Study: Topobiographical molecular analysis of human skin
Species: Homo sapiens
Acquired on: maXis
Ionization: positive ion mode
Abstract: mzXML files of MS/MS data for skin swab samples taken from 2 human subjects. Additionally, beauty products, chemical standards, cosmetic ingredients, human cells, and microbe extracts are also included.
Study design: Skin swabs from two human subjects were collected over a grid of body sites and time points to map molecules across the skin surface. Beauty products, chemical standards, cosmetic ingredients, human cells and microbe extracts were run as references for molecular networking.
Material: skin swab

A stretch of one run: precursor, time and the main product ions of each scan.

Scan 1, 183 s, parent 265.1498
#m/z	Relative
249.1472	1000
205.0841	953
209.1154	758
115.0548	484
207.0989	359
190.0629	313
231.1342	305
245.0608	273
263.0860	273
167.1033	258
165.1067	227
227.0607	227
145.0640	211
125.0564	188
128.0640	188
206.0943	188
95.0874	180
111.0407	180

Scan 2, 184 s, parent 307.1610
#m/z	Relative
305.1360	1000
121.0128	345
102.0731	322
285.1037	300
228.0322	289
259.0691	289
116.0428	278
253.1442	278
295.0497	278
267.1450	267
147.0835	256
179.0426	256
189.0577	256
209.0938	256
269.0920	256
290.1180	256
297.2156	256
109.1018	245

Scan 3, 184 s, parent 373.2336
#m/z	Relative
211.1688	1000
193.1587	270
135.1174	222
175.1459	136
212.1724	131
151.1072	90
109.1009	89
194.1629	83
107.0841	68
133.0868	59
149.1309	51
105.0694	50
176.1519	49
111.0791	48
177.1110	48
209.1531	47
95.0841	42
136.1187	42

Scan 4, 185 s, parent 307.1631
#m/z	Relative
305.1329	1000
266.1613	283
96.0477	273
99.0405	263
211.1374	263
213.0921	263
152.0490	252
105.0354	242
107.0479	242
127.0400	242
115.0554	232
131.0846	232
155.1101	232
165.0556	232
229.1175	232
234.1520	232
257.0728	232
273.1091	232

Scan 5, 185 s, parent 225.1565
#m/z	Relative
207.1384	1000
137.0961	264
123.0788	176
149.0599	173
119.0834	126
115.0545	121
223.1308	111
191.1440	106
127.0735	103
189.1259	101
205.1307	101
209.1526	101
95.0875	98
125.0971	95
147.1173	95
149.0946	95
105.0741	78
186.9693	73

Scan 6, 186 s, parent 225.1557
#m/z	Relative
207.1378	1000
137.0957	214
208.1412	214
121.1022	167
109.0996	126
189.1264	124
149.0962	104
99.0437	101
127.0744	88
125.0615	79
135.0836	79
190.1316	77
165.1252	76
123.0804	71
151.1130	66
155.1098	65
209.1561	63
147.0811	60

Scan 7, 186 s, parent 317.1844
#m/z	Relative
107.0488	1000
149.0599	879
220.1082	385
133.0645	311
105.0336	300
147.0818	206
99.0440	163
150.0627	152
283.1599	148
281.1812	128
281.1501	113
105.0679	109
159.0424	109
263.1657	101
267.1970	101
286.0468	101
197.0806	97
160.0791	93

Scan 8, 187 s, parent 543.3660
#m/z	Relative
246.1451	1000
359.2273	986
412.2556	627
185.1274	462
413.2391	412
298.2121	404
228.1330	334
157.1349	298
526.3226	279
181.0481	259
525.3309	226
527.3204	223
342.1976	220
360.2306	178
341.2273	173
253.1865	167
498.4930	159
141.1033	145

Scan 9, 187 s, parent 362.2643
#m/z	Relative
163.0734	1000
326.2312	525
105.0330	450
308.2234	376
251.1994	370
164.0792	245
327.2134	165
309.2278	152
233.1901	130
109.1006	127
252.2054	124
291.1768	96
243.0938	93
280.2174	90
248.0606	87
271.1739	84
125.0620	78
343.2210	78

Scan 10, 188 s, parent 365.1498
#m/z	Relative
248.1354	1000
363.1831	833
267.1189	815
347.1851	796
123.0401	629
277.1381	555
148.0835	537
153.0976	518
273.1812	500
315.1281	500
191.1137	482
261.0314	482
351.1793	482
123.1195	463
162.0271	463
165.0913	463
115.0531	444
150.0645	444

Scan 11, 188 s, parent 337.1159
#m/z	Relative
335.1821	1000
283.1527	593
301.1595	582
335.1461	527
192.1041	462
181.1215	418
284.1597	396
163.0800	330
209.1128	319
253.0935	286
99.0404	275
149.1331	275
107.0480	264
163.1096	264
167.0798	264
169.0854	264
180.0390	264
127.0786	253

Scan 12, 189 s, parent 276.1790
#m/z	Relative
232.1812	1000
233.1841	192
107.0486	161
267.0853	124
95.0613	83
183.1344	62
230.1629	55
188.1422	52
258.0797	49
96.9951	46
110.0694	41
184.0390	40
225.1409	38
218.0785	37
232.2218	37
100.9952	35
141.0197	35
158.1603	35
